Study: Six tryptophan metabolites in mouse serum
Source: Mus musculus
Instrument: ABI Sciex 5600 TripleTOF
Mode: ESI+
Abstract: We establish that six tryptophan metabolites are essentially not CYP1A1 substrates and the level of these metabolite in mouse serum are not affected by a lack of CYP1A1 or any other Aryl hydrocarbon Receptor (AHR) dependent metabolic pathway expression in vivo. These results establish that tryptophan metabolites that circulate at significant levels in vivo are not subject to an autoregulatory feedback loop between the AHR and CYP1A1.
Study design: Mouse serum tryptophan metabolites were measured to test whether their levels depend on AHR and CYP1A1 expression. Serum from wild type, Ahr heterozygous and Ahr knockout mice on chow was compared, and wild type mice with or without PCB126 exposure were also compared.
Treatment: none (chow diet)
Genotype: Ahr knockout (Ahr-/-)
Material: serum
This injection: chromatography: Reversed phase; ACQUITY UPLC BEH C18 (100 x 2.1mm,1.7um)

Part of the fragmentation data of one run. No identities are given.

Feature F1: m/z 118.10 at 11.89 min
55.934; 23 | 56.941; 3 | 58.065; 100 | 59.072; 23 | 59.929; 6 | 61.929; 4 | 71.929; 26 | 72.937; 83 | 76.930; 9 | 89.942; 20

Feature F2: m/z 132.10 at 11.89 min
56.937; 12 | 58.061; 12 | 62.930; 73 | 71.930; 22 | 72.932; 58 | 73.937; 54 | 89.944; 59 | 90.905; 100 | 90.940; 30 | 103.956; 24 | 113.957; 22

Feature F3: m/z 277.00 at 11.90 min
97.102; 28 | 119.087; 21 | 161.132; 36 | 177.130; 13 | 259.125; 85 | 259.138; 100 | 259.176; 15

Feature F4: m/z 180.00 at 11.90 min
55.935; 81 | 108.080; 100 | 120.953; 79

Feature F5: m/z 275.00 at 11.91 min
55.054; 8 | 67.054; 8 | 69.068; 11 | 79.051; 3 | 91.050; 6 | 97.099; 7 | 145.091; 12 | 171.100; 33 | 239.175; 21 | 257.140; 16 | 257.175; 100

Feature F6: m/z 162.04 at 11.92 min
70.063; 18 | 73.028; 100 | 98.962; 4 | 115.958; 9 | 116.070; 36 | 144.064; 7

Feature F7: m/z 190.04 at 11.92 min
148.905; 100

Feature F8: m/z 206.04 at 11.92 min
160.092; 50 | 160.124; 100

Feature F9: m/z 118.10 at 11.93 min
55.934; 34 | 58.065; 100 | 59.072; 46 | 59.931; 8 | 71.930; 31 | 72.937; 84 | 76.931; 6 | 89.940; 19 | 89.948; 5

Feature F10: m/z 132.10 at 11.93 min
62.931; 32 | 62.981; 5 | 63.929; 22 | 71.930; 22 | 72.934; 100 | 73.936; 40 | 89.939; 54 | 90.904; 46 | 90.978; 16 | 103.955; 21 | 113.955; 4

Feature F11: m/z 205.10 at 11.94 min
95.089; 42 | 117.069; 47 | 131.083; 50 | 132.082; 100 | 149.021; 80 | 159.080; 27 | 187.151; 89

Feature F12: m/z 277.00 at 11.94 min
111.000; 13 | 121.106; 17 | 161.100; 12 | 163.112; 4 | 171.116; 8 | 231.077; 19 | 231.167; 14 | 235.860; 5 | 259.131; 100 | 259.167; 15

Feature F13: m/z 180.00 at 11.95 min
107.048; 25 | 120.952; 100

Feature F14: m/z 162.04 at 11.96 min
70.065; 16 | 73.028; 100 | 99.966; 15 | 116.070; 63 | 117.065; 2 | 144.063; 23 | 146.092; 10 | 153.023; 8

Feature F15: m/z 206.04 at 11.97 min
73.029; 52 | 95.054; 95 | 105.071; 100 | 107.082; 25

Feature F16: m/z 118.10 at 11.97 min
55.935; 15 | 58.065; 100 | 59.071; 34 | 59.927; 6 | 61.927; 4 | 71.930; 28 | 72.936; 73 | 76.932; 10 | 89.937; 23

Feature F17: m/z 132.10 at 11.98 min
62.930; 100 | 71.932; 55 | 72.931; 45 | 72.938; 45 | 72.950; 13 | 73.937; 93 | 89.936; 44 | 90.903; 25 | 90.909; 5 | 90.942; 39 | 103.959; 10 | 113.955; 64

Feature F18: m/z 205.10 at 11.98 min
77.037; 100 | 123.078; 42 | 171.090; 33 | 177.130; 17

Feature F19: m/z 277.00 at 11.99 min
56.964; 3 | 123.076; 8 | 131.088; 6 | 155.087; 7 | 160.116; 7 | 205.101; 10 | 259.130; 100 | 259.163; 3

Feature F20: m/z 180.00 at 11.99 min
180.141; 100

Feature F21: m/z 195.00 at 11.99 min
55.055; 21 | 77.041; 92 | 83.051; 26 | 95.050; 84 | 105.032; 39 | 107.091; 20 | 121.035; 32 | 135.120; 100 | 136.043; 11 | 149.061; 70 | 149.129; 23 | 163.075; 79 | 165.069; 37 | 167.074; 49

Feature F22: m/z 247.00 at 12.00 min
97.106; 16 | 125.099; 18 | 129.061; 28 | 131.087; 19 | 143.080; 10 | 175.150; 22 | 187.145; 34 | 193.158; 11 | 201.130; 47 | 208.108; 36 | 211.173; 24 | 227.172; 50 | 229.144; 100

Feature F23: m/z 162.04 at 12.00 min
56.967; 5 | 70.067; 10 | 73.028; 100 | 77.041; 4 | 116.067; 19

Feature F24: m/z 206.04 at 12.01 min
69.069; 44 | 93.055; 17 | 131.080; 100 | 137.040; 92 | 193.066; 97

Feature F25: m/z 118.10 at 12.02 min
55.934; 20 | 56.942; 3 | 58.064; 100 | 59.073; 28 | 59.929; 8 | 71.931; 23 | 72.937; 83 | 76.932; 12 | 89.940; 26

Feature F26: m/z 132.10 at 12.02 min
62.928; 100 | 71.928; 20 | 72.938; 57 | 73.938; 70 | 84.933; 6 | 86.095; 12 | 89.943; 57 | 90.902; 71 | 90.974; 6 | 113.963; 14

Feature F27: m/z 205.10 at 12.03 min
97.959; 78 | 115.055; 43 | 117.073; 43 | 128.065; 22 | 145.066; 95 | 145.906; 48 | 149.018; 48 | 149.098; 73 | 159.091; 100 | 187.155; 27

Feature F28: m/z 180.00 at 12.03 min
108.074; 100 | 165.091; 82

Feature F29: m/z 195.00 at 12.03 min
77.038; 11 | 77.043; 30 | 93.072; 6 | 95.050; 100 | 108.048; 7 | 121.023; 69 | 123.082; 7 | 125.059; 71 | 135.047; 7 | 149.056; 38 | 163.075; 60 | 165.069; 24 | 167.073; 73 | 179.091; 34

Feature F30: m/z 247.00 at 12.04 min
117.071; 54 | 124.087; 55 | 131.089; 57 | 135.116; 19 | 159.116; 42 | 161.095; 42 | 173.136; 22 | 183.114; 22 | 183.161; 89 | 229.140; 100 | 229.178; 100

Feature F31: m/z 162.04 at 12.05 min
70.065; 4 | 73.028; 100 | 116.071; 67 | 120.083; 6 | 146.096; 14

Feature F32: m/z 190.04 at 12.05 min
73.029; 100

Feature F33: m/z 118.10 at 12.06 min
55.934; 21 | 56.049; 2 | 56.942; 4 | 58.065; 100 | 59.073; 23 | 61.927; 4 | 71.928; 18 | 72.937; 56 | 76.931; 5 | 89.941; 13

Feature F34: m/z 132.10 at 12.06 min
56.940; 18 | 61.927; 19 | 62.928; 100 | 71.932; 47 | 72.934; 41 | 73.935; 21 | 90.939; 46 | 103.956; 61 | 103.962; 16

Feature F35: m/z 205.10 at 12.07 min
105.069; 26 | 129.074; 36 | 130.076; 7 | 149.039; 16 | 190.077; 18 | 205.101; 100

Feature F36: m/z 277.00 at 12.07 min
55.055; 5 | 135.082; 3 | 143.087; 4 | 145.073; 4 | 157.095; 3 | 183.116; 4 | 241.162; 4 | 259.131; 100

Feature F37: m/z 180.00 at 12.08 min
162.133; 100

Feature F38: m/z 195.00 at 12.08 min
65.038; 27 | 77.038; 85 | 91.052; 19 | 93.078; 38 | 95.048; 52 | 121.027; 40 | 125.063; 52 | 135.084; 23 | 135.111; 100 | 149.056; 8 | 149.095; 8 | 163.078; 76 | 165.066; 43 | 167.068; 30

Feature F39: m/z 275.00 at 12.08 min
57.069; 12 | 70.064; 23 | 71.084; 10 | 88.076; 34 | 89.083; 17 | 91.057; 12 | 106.085; 21 | 133.098; 10 | 169.100; 12 | 171.100; 24 | 231.251; 13 | 256.262; 8 | 257.178; 22 | 257.266; 100

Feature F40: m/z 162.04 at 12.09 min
58.946; 5 | 68.045; 14 | 70.064; 11 | 73.029; 100 | 91.053; 2 | 116.067; 41 | 120.091; 7 | 130.064; 10

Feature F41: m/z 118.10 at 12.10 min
55.934; 21 | 56.050; 3 | 58.065; 100 | 59.073; 34 | 59.930; 14 | 61.931; 4 | 71.928; 17 | 72.936; 54 | 76.933; 11 | 89.941; 10 | 92.058; 4

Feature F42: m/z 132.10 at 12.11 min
55.934; 9 | 62.926; 14 | 62.931; 81 | 71.923; 15 | 71.930; 13 | 72.936; 100 | 73.940; 41 | 89.940; 40 | 90.938; 43 | 103.955; 76 | 113.961; 19

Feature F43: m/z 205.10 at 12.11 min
56.969; 12 | 91.057; 8 | 96.965; 24 | 115.051; 17 | 117.069; 9 | 130.921; 9 | 149.027; 15 | 149.059; 10 | 159.118; 31 | 187.146; 100

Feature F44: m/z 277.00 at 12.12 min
79.055; 2 | 81.071; 2 | 105.069; 2 | 135.114; 3 | 193.118; 5 | 231.141; 11 | 235.127; 16 | 235.162; 4 | 259.130; 100 | 259.172; 7

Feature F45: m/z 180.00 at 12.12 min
118.063; 100

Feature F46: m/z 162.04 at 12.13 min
70.064; 14 | 73.028; 100 | 74.937; 9 | 98.957; 7 | 116.069; 48 | 144.039; 3 | 144.068; 3 | 146.094; 19

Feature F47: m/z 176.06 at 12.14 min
55.934; 100

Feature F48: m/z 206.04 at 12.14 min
160.095; 100

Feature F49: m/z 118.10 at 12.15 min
55.934; 12 | 58.065; 100 | 59.073; 17 | 59.929; 4 | 61.926; 3 | 71.927; 13 | 71.932; 4 | 72.936; 58 | 89.939; 14

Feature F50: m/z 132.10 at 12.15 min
55.932; 16 | 62.928; 91 | 71.932; 15 | 72.936; 100 | 73.936; 53 | 89.940; 12 | 89.949; 12 | 90.905; 41 | 90.938; 17 | 102.954; 4 | 103.952; 20 | 103.964; 9 | 113.958; 19 | 117.060; 19

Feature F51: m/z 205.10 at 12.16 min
91.051; 47 | 121.093; 54 | 149.029; 100 | 170.056; 85

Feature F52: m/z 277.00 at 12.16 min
110.998; 9 | 128.061; 11 | 259.131; 100 | 261.086; 7 | 262.096; 9 | 263.802; 7

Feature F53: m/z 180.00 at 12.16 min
108.080; 100 | 136.078; 84 | 138.126; 86

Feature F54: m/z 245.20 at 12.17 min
55.059; 22 | 67.052; 24 | 83.087; 54 | 91.057; 56 | 97.065; 43 | 109.105; 61 | 129.068; 100 | 143.082; 70 | 152.060; 36 | 159.972; 37 | 163.146; 37 | 171.118; 77 | 209.174; 64 | 231.867; 22

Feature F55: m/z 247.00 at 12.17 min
55.053; 29 | 119.086; 65 | 125.095; 89 | 131.079; 45 | 157.117; 25 | 159.118; 100 | 159.178; 50 | 185.019; 81 | 201.134; 56 | 206.096; 85 | 229.157; 60

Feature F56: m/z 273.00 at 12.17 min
55.056; 13 | 67.052; 25 | 95.087; 9 | 115.959; 14 | 117.068; 5 | 119.086; 10 | 130.074; 10 | 175.148; 12 | 207.117; 13 | 213.121; 19 | 228.196; 100 | 237.167; 20 | 255.214; 32

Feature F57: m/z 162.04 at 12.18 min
70.066; 13 | 73.027; 100 | 99.964; 9 | 115.961; 7 | 116.070; 55 | 120.090; 3 | 133.067; 11 | 144.062; 12 | 144.078; 3 | 146.082; 3 | 146.094; 8

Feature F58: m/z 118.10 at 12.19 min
55.934; 20 | 56.942; 4 | 58.065; 100 | 59.072; 32 | 59.930; 8 | 71.929; 26 | 72.938; 57 | 76.933; 11 | 89.941; 18

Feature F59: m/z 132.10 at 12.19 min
62.929; 100 | 71.927; 31 | 72.936; 60 | 73.939; 63 | 86.098; 12 | 89.942; 44 | 90.904; 89 | 103.957; 48

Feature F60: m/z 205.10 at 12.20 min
65.040; 30 | 79.053; 49 | 91.054; 70 | 129.071; 42 | 145.059; 100 | 145.101; 89 | 149.023; 90 | 177.128; 74

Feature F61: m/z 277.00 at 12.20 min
67.051; 15 | 107.086; 8 | 137.058; 63 | 147.116; 8 | 149.091; 14 | 157.094; 8 | 161.098; 10 | 175.105; 8 | 199.027; 16 | 231.171; 25 | 235.171; 7 | 249.187; 15 | 259.130; 100 | 259.166; 27

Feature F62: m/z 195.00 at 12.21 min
65.040; 39 | 77.039; 46 | 91.057; 29 | 95.049; 43 | 105.067; 17 | 119.090; 24 | 121.038; 18 | 135.079; 100 | 135.113; 29 | 149.057; 20 | 149.099; 34 | 163.077; 28 | 167.077; 61 | 177.097; 81

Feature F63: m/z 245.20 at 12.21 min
55.053; 21 | 67.055; 17 | 69.069; 52 | 122.974; 31 | 129.068; 97 | 157.103; 53 | 199.147; 79 | 203.861; 100 | 227.128; 21 | 227.148; 84

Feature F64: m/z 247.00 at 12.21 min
124.083; 20 | 145.101; 65 | 169.103; 62 | 183.111; 73 | 211.151; 17 | 229.151; 100

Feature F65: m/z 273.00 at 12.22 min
128.058; 30 | 141.013; 18 | 143.081; 29 | 145.107; 22 | 164.872; 53 | 209.209; 35 | 210.183; 16 | 211.154; 43 | 228.197; 17 | 237.206; 63 | 254.252; 27 | 255.218; 69 | 255.244; 100 | 255.255; 57

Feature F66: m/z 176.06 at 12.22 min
55.934; 100

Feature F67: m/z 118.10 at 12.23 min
55.933; 20 | 55.946; 3 | 58.065; 100 | 59.073; 23 | 59.928; 16 | 61.925; 3 | 71.932; 21 | 72.937; 52 | 76.936; 6 | 89.939; 24 | 100.939; 3

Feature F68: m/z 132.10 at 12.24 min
55.933; 17 | 61.926; 35 | 62.929; 89 | 62.977; 100 | 71.929; 13 | 72.934; 63 | 73.937; 38 | 86.092; 7 | 89.937; 28 | 90.945; 53

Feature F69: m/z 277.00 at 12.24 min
81.074; 7 | 93.068; 7 | 121.102; 13 | 135.116; 13 | 137.059; 100 | 151.073; 9 | 161.099; 14 | 177.128; 8 | 213.166; 16 | 231.143; 8 | 231.173; 19 | 249.181; 10 | 259.130; 62 | 259.170; 10

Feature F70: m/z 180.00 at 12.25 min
94.064; 55 | 96.083; 83 | 108.079; 44 | 133.955; 33 | 136.074; 99 | 137.078; 17 | 137.089; 66 | 138.127; 100

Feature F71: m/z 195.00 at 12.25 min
55.055; 19 | 67.053; 23 | 77.035; 30 | 77.042; 49 | 79.053; 24 | 95.048; 38 | 121.032; 100 | 135.088; 53 | 136.053; 16 | 149.053; 34 | 163.075; 49 | 165.067; 18 | 167.070; 53 | 178.079; 24

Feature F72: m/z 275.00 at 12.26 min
55.054; 12 | 81.068; 7 | 83.085; 8 | 97.100; 20 | 107.088; 15 | 125.098; 20 | 135.082; 8 | 153.093; 15 | 159.114; 8 | 171.102; 16 | 199.146; 11 | 257.173; 100 | 257.197; 7 | 257.252; 8

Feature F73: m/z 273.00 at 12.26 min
67.052; 12 | 105.070; 8 | 141.072; 11 | 157.028; 16 | 157.103; 10 | 175.148; 6 | 195.122; 9 | 201.088; 9 | 211.142; 7 | 213.102; 12 | 227.109; 17 | 255.104; 100 | 255.215; 8 | 255.251; 43

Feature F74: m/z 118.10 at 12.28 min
55.934; 12 | 56.049; 4 | 58.065; 100 | 59.073; 31 | 59.929; 10 | 61.928; 4 | 71.927; 9 | 72.936; 43 | 76.932; 9 | 89.937; 13

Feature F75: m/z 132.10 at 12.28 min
61.930; 11 | 62.928; 66 | 63.926; 14 | 71.931; 32 | 72.932; 100 | 73.938; 44 | 89.939; 27 | 90.902; 4 | 90.936; 6 | 103.954; 25

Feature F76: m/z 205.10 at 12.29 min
56.963; 67 | 91.061; 11 | 107.094; 24 | 128.071; 100 | 130.074; 13 | 131.085; 54 | 159.106; 45 | 205.101; 34

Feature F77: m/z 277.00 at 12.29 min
55.056; 8 | 67.054; 4 | 79.055; 18 | 81.069; 17 | 107.045; 6 | 127.102; 3 | 128.063; 12 | 131.083; 6 | 133.098; 6 | 135.078; 3 | 183.037; 7 | 231.178; 17 | 231.213; 17 | 259.128; 100

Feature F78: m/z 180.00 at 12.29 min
77.040; 12 | 96.079; 62 | 100.958; 28 | 108.077; 29 | 138.127; 100

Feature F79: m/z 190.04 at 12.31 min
62.932; 100

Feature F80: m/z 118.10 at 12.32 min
55.936; 5 | 58.065; 100 | 59.074; 37 | 71.935; 3 | 72.939; 13 | 89.944; 3

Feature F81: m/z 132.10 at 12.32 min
62.930; 100

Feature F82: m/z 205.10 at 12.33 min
91.056; 34 | 105.068; 27 | 115.050; 100 | 117.069; 38 | 129.075; 55 | 145.107; 91 | 149.033; 76 | 187.111; 36 | 189.073; 85

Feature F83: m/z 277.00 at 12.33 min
165.064; 16 | 191.087; 69 | 195.115; 17 | 221.126; 28 | 221.138; 55 | 235.137; 57 | 235.151; 38 | 259.137; 100

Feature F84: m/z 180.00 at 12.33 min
152.062; 87 | 152.074; 35 | 165.067; 100

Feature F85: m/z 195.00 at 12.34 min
51.021; 20 | 67.052; 15 | 77.037; 29 | 81.068; 13 | 91.055; 34 | 93.070; 27 | 95.051; 14 | 152.062; 35 | 153.070; 41 | 163.075; 36 | 165.066; 100 | 177.090; 19 | 179.086; 19 | 180.094; 86

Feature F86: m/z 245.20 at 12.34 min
91.056; 26 | 115.053; 36 | 127.057; 48 | 128.062; 100 | 129.071; 86 | 141.073; 34 | 142.079; 28 | 143.089; 36 | 145.099; 54 | 157.102; 44 | 170.107; 29 | 183.115; 36 | 185.134; 66 | 227.144; 33

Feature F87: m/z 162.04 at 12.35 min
70.066; 17 | 73.028; 100 | 116.070; 42 | 116.080; 14 | 146.098; 7

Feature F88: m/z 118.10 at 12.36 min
55.933; 2 | 58.066; 100 | 59.073; 23 | 59.929; 4 | 71.928; 10 | 72.936; 21 | 89.939; 3

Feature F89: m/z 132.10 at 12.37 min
55.931; 15 | 61.928; 8 | 62.927; 70 | 71.928; 52 | 72.934; 100 | 102.958; 31

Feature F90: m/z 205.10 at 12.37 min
67.058; 29 | 105.070; 54 | 121.068; 39 | 129.066; 100 | 149.024; 64 | 163.079; 90 | 177.134; 94 | 177.162; 47

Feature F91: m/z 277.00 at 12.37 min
119.086; 4 | 121.104; 13 | 128.061; 18 | 131.085; 42 | 135.087; 5 | 143.087; 10 | 161.095; 18 | 183.033; 11 | 213.159; 12 | 217.116; 45 | 231.135; 37 | 235.151; 19 | 259.131; 100 | 259.172; 7
